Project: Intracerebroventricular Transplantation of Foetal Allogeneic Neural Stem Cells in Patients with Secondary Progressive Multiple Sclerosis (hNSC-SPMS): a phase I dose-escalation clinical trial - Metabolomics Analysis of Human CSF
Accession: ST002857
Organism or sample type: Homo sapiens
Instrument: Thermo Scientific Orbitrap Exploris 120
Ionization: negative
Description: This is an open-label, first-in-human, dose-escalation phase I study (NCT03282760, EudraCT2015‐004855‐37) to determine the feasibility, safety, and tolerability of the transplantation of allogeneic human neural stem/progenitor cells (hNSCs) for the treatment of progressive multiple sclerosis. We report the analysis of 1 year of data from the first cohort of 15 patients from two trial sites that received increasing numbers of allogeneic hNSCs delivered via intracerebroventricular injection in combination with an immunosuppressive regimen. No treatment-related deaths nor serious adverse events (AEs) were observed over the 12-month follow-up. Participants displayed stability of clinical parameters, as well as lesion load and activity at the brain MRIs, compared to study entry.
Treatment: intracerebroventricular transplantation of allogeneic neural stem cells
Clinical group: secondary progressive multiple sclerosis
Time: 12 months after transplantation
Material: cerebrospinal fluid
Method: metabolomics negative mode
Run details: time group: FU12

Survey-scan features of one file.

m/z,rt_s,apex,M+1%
238.0980,116,1.3e5,-
298.0466,116,1.1e5,-
174.8871,116,1.0e5,-
171.1391,116,1.0e5,-
212.0459,116,7.1e5,-
353.0136,116,5.7e5,-
91.0221,116,4.9e5,-
309.1380,116,3.3e5,-
521.1372,116,3.0e5,46
235.1191,116,2.7e5,-
355.0108,116,2.3e5,-
169.0345,116,2.2e5,-
74.9908,116,2.2e5,-
115.0401,116,2.1e5,-
146.9660,116,2.1e5,-
253.0933,116,2.0e5,-
270.2075,116,1.4e5,-
317.0370,116,1.2e5,-
160.0377,116,1.0e5,-
314.0827,116,8.0e4,-
377.0038,116,7.4e4,-
329.1971,116,2.2e5,-
193.0870,116,2.2e5,-
169.0870,116,2.0e5,-
238.1018,116,1.2e5,-
219.0876,116,7.3e4,-
768.5320,116,7.1e4,-
307.1585,117,9.7e5,-
262.0979,117,8.2e5,-
237.0620,117,4.6e5,-
313.1145,117,2.0e5,-
156.9909,117,1.9e5,-
177.0407,117,1.8e5,-
308.1033,117,1.6e5,-
463.1129,117,1.5e5,-
111.0452,117,1.2e5,-
508.1218,117,8.4e4,-
641.0904,117,8.1e4,-
300.0257,117,8.7e5,10
181.0358,117,5.6e5,-
359.0655,117,5.6e5,16
601.3231,117,4.4e5,34
227.0413,117,4.3e5,-
144.0455,117,3.3e5,-
269.0338,117,2.9e5,-
266.1474,117,2.6e5,-
309.1531,117,2.0e5,-
295.0859,117,1.9e5,-
306.0307,117,1.6e5,-
135.0452,117,1.5e5,-
358.9931,117,1.4e5,-
271.1551,117,1.2e5,-
171.8318,117,1.2e5,-
74.9900,117,1.2e5,-
335.0211,117,9.6e4,-
117.0195,117,7.3e4,-
305.0315,117,1.2e6,-
279.0126,117,8.6e5,-
291.0158,117,7.9e5,-
461.1161,117,6.9e5,-
226.0072,117,6.4e5,-
447.0640,117,5.3e5,-
227.0219,117,4.1e5,-
138.0197,117,3.3e5,-
373.0451,117,1.7e5,-
143.1078,117,8.6e5,-
168.0302,117,6.0e5,-
94.9251,117,1.1e5,-
209.0044,117,8.5e4,-
207.1058,118,1.3e6,-
222.1211,118,7.1e5,17
323.1686,118,1.6e5,-
182.9886,118,1.5e5,-
167.8366,118,3.1e5,-
163.0401,118,9.0e4,-
235.0648,118,2.1e5,-
301.0601,118,1.1e6,-
136.8632,118,4.9e5,-
379.1561,118,3.9e5,-
283.1039,118,3.5e5,-
393.1716,118,3.3e5,-
150.9888,118,3.1e5,-
369.1272,118,3.0e5,-
226.9869,118,2.8e5,-
421.2232,118,2.5e5,-
407.2075,118,1.7e5,-
302.0593,118,1.5e5,-
411.0938,118,1.5e5,-
451.0868,118,9.5e4,-
396.1463,118,8.2e4,-
371.1242,118,7.2e4,-
299.0265,119,1.0e6,-
237.0984,119,9.9e5,-
329.2334,119,2.2e5,-
122.0248,119,8.2e4,-
297.2072,119,7.6e4,-
222.1248,119,1.5e6,-
207.1058,119,1.1e6,11
273.0751,119,1.1e5,-
307.1550,119,9.0e4,-
305.2156,119,9.2e5,19
161.1004,119,8.2e5,-
126.9647,119,6.2e5,-
253.0753,119,2.3e5,-
227.2017,119,1.1e5,-
225.7958,119,1.4e6,-
312.7312,119,3.7e5,-
314.7288,119,2.5e5,-
238.8774,119,1.9e5,-
258.1791,119,7.2e4,-
136.8632,120,4.9e5,-
149.9447,120,2.8e5,-
239.0232,120,1.4e5,-
171.8317,120,1.4e5,-
332.1738,120,1.2e5,-
316.7265,120,1.0e5,-
191.0564,120,7.3e4,-
336.7758,120,7.1e4,-
147.9466,120,5.9e5,-
199.1340,120,5.8e5,11
167.8367,120,3.9e5,-
150.0019,120,3.7e5,-
407.1873,120,3.4e5,-
383.1430,120,2.1e5,-
216.8304,120,2.0e5,-
237.0441,120,1.7e5,-
337.1844,120,1.3e5,-
425.1097,120,1.3e5,-
149.0608,120,1.3e6,11
421.2266,120,9.1e5,-
227.7936,120,3.4e5,-
257.1759,120,3.4e5,-
114.9363,120,1.3e5,-
714.3519,120,1.2e5,-
269.1758,120,9.8e4,-
208.1055,120,9.3e4,-
187.8395,120,9.3e4,-
361.1666,120,9.0e4,-
253.1445,120,7.0e4,-
323.1899,121,1.3e6,15
441.2528,121,1.0e6,-
214.8329,121,4.8e5,-
78.9189,121,4.0e5,-
182.9549,121,3.0e5,-
291.1601,121,2.7e5,-
805.3805,121,2.6e5,86
142.0203,121,2.6e5,-
415.2337,121,2.3e5,-
236.8792,121,2.2e5,-
105.9549,121,1.2e5,-
269.2122,121,9.7e4,-
228.9905,121,8.9e4,-
189.8376,121,7.9e4,-
353.0137,121,1.5e6,-
318.0361,121,7.1e5,-
319.0339,121,6.3e5,-
355.0106,121,6.1e5,-
485.2792,121,5.5e5,-
261.0984,121,5.1e5,-
178.0768,121,5.1e5,-
275.1140,121,5.0e5,-
212.8347,121,4.8e5,-
120.0316,121,2.8e5,-
321.1196,121,2.4e5,-
103.9567,121,2.3e5,-
310.7333,121,2.1e5,-
211.1339,121,1.2e5,-
241.1082,121,8.0e4,-
172.9579,121,7.1e4,-
302.0050,121,4.2e5,-
722.3522,121,2.9e5,92
403.1969,121,2.9e5,-
529.3053,121,2.1e5,-
303.0025,121,2.1e5,-
313.0422,121,1.9e5,-
573.3313,121,1.9e5,-
347.0112,121,1.8e5,-
871.6912,121,1.8e5,-
409.2363,121,1.7e5,-
389.1817,121,1.1e5,-
819.3839,121,9.2e4,124
843.6592,121,7.8e4,-
111.0452,121,7.2e4,-
162.1037,121,6.8e4,-
343.2125,121,1.3e6,19
708.3487,121,1.2e6,123
367.2156,121,8.1e5,22
179.9858,121,4.4e5,-
869.6753,121,2.2e5,-
445.2960,121,1.6e5,-
358.9932,121,1.4e5,-
127.8973,121,1.3e5,-
221.1547,121,1.1e5,-
479.1180,121,7.4e4,-
329.2883,122,3.2e5,25
91.0220,122,2.0e5,-
421.2027,122,1.6e5,-
152.0354,122,1.4e5,-
417.1558,122,8.2e4,-
307.1947,122,1.1e6,12
207.1058,122,1.0e6,-
300.0257,122,5.6e5,-
237.0440,122,4.1e5,-
259.1191,122,3.4e5,-
335.1174,122,3.0e5,-
285.1707,122,3.0e5,-
335.1353,122,2.9e5,-
175.0765,122,1.6e5,-
302.0592,122,3.1e5,-
167.0201,122,2.7e5,-
455.2680,122,1.6e5,-
269.0338,122,1.5e5,-
821.6092,122,1.2e5,-
435.2516,122,8.1e4,-
309.1708,122,7.7e4,-
158.9100,122,7.4e4,-
270.2075,122,6.4e5,-
277.1445,122,5.4e5,-
846.6207,122,3.5e5,56
433.0120,122,1.8e5,-
832.6067,122,1.5e5,-
870.6785,122,1.5e5,-
391.0556,122,1.1e5,-
715.1256,122,9.5e4,66
872.6943,122,9.4e4,-
427.1821,122,7.5e4,-
810.5289,122,7.3e4,-
473.2827,123,9.4e5,-
427.0325,123,3.3e5,-
803.1967,123,1.6e5,-
429.0293,123,1.5e5,-
471.2619,123,9.2e4,-
381.2316,123,1.2e6,-
417.2106,123,6.4e5,28
136.8632,123,5.4e5,-
353.2153,123,2.2e5,-
224.8035,123,1.2e5,-
187.0975,123,7.7e4,-
321.2106,123,1.2e6,-
163.0765,123,9.8e5,-
215.1653,123,8.1e5,16
429.1801,123,4.6e5,-
357.1227,123,3.7e5,-
227.1653,123,2.9e5,-
155.0018,123,1.5e5,-
191.0714,123,1.5e5,-
421.0300,123,9.9e4,-
435.2782,123,7.5e4,-
454.0516,123,7.0e4,-
509.2613,123,6.9e4,-
275.1141,124,1.2e6,10
425.2579,124,7.3e5,-
180.9568,124,7.0e5,-
351.2210,124,5.6e5,-
804.5762,124,5.4e5,59
335.1353,124,3.9e5,-
316.0746,124,3.8e5,-
169.8336,124,3.6e5,-
317.0727,124,3.1e5,-
65.0145,124,3.0e5,-
366.1635,124,2.7e5,-
283.0495,124,2.7e5,-
367.1609,124,2.5e5,-
768.5317,124,2.2e5,-
794.5474,124,2.0e5,-
820.5634,124,1.9e5,69
227.0220,124,1.4e5,-
802.5970,124,1.3e5,-
411.0013,124,1.1e5,-
265.0933,124,1.1e5,-
770.5290,124,1.0e5,-
347.0939,124,1.0e5,-
850.4906,124,1.0e5,-
241.0025,124,9.6e4,-
276.1134,124,9.0e4,-
858.6228,124,6.9e4,-
357.0138,124,7.4e5,20
469.2834,124,4.6e5,-
271.8877,124,2.6e5,-
470.2612,124,2.0e5,-
256.0542,124,1.9e5,-
366.2683,124,1.6e5,-
158.9099,124,1.1e5,-
205.0721,124,8.9e4,-
855.6594,124,8.0e4,-
833.6110,124,7.8e4,-
761.5817,124,7.1e4,-
856.6068,124,6.8e4,-
631.1228,124,1.0e6,-
305.0314,124,1.0e6,-
291.0158,124,9.1e5,-
352.0332,124,6.9e5,-
489.2777,124,6.8e5,-
417.3222,124,3.7e5,29
156.9123,124,3.5e5,-
379.0502,124,3.4e5,-
443.1959,124,3.3e5,-
779.5638,124,3.3e5,31
354.0301,124,2.9e5,-
177.0557,124,2.8e5,-
355.0283,124,2.3e5,-
390.2947,124,2.0e5,-
371.0659,124,1.6e5,-
329.2334,124,1.5e5,-
201.9575,124,1.4e5,-
417.2679,124,1.2e5,-
383.0452,124,1.2e5,-
307.2003,124,1.0e5,-
273.8858,124,9.9e4,-
146.0346,124,9.8e4,-
122.9513,124,9.4e4,-
339.2360,124,8.8e4,-
501.1104,124,8.6e4,-
269.2486,124,8.2e4,-
179.1077,124,7.7e4,-
74.9902,124,7.1e4,-
255.2330,124,1.1e6,-
229.1809,124,6.1e5,-
387.2865,124,4.5e5,-
378.0532,124,3.5e5,-
820.6001,124,3.1e5,-
269.8894,124,2.6e5,-
465.3074,124,1.7e5,-
305.1758,124,1.5e5,-
155.8742,124,1.3e5,-
138.9651,124,1.3e5,-
525.2011,124,1.1e5,-
429.0505,124,1.1e5,-
731.6960,124,1.1e5,-
179.9186,124,1.1e5,-
729.1415,124,9.6e4,-
164.9286,124,8.8e4,-
670.1207,124,8.6e4,-
503.1626,124,8.0e4,-
384.1746,124,7.1e4,-
413.1663,124,6.8e4,-
237.1496,125,1.1e6,15
245.8449,125,6.5e5,-
198.0594,125,5.0e5,-
136.9669,125,2.6e5,-
795.5509,125,1.5e5,-
158.9106,125,1.5e5,-
281.2486,125,1.3e5,-
89.9411,125,9.9e4,-
191.1077,125,8.4e4,-
100.9048,125,7.5e4,-
445.1383,125,7.0e4,-
134.8661,125,7.7e5,-
305.0670,125,7.4e5,-
247.8430,125,6.2e5,-
237.0440,125,5.8e5,-
189.0921,125,3.6e5,-
301.0601,125,3.6e5,-
341.0436,125,3.1e5,-
343.0525,125,2.3e5,-
283.1916,125,1.5e5,-
171.8319,125,1.4e5,-
473.3852,125,1.4e5,-
98.9068,125,1.3e5,-
138.8602,125,1.2e5,-
371.0839,125,9.2e4,-
508.1217,125,9.2e4,-
167.1078,125,7.5e4,-
876.5066,125,7.4e4,-
389.2925,125,9.0e5,-
845.6105,125,8.7e5,-
213.1496,125,7.8e5,13
271.1916,125,5.6e5,-
293.1759,125,3.3e5,-
352.2017,125,2.4e5,-
215.0513,125,2.2e5,-
177.0921,125,2.0e5,-
391.2889,125,1.5e5,-
248.0800,125,1.3e5,-
219.1027,125,1.1e5,-
451.2915,125,1.1e5,-
769.5348,125,1.1e5,-
282.9952,125,1.0e5,-
363.1847,125,1.0e5,-
336.7756,125,8.2e4,-
101.0608,125,7.1e4,-
301.0057,125,8.6e5,-
489.2777,125,5.0e5,-
403.2886,125,4.2e5,-
375.0788,125,3.2e5,-
362.0620,125,2.9e5,-
673.0974,125,2.6e5,-
363.0602,125,2.4e5,-
302.0052,125,2.0e5,-
253.2173,125,1.7e5,-
112.9225,125,1.4e5,-
669.1208,125,1.4e5,-
241.2173,125,1.3e5,-
431.2279,125,1.2e5,-
408.2688,125,1.2e5,-
744.1400,125,1.1e5,-
469.2925,125,1.0e5,-
241.1810,125,9.9e4,-
451.0225,125,9.2e4,-
261.9846,125,8.6e4,-
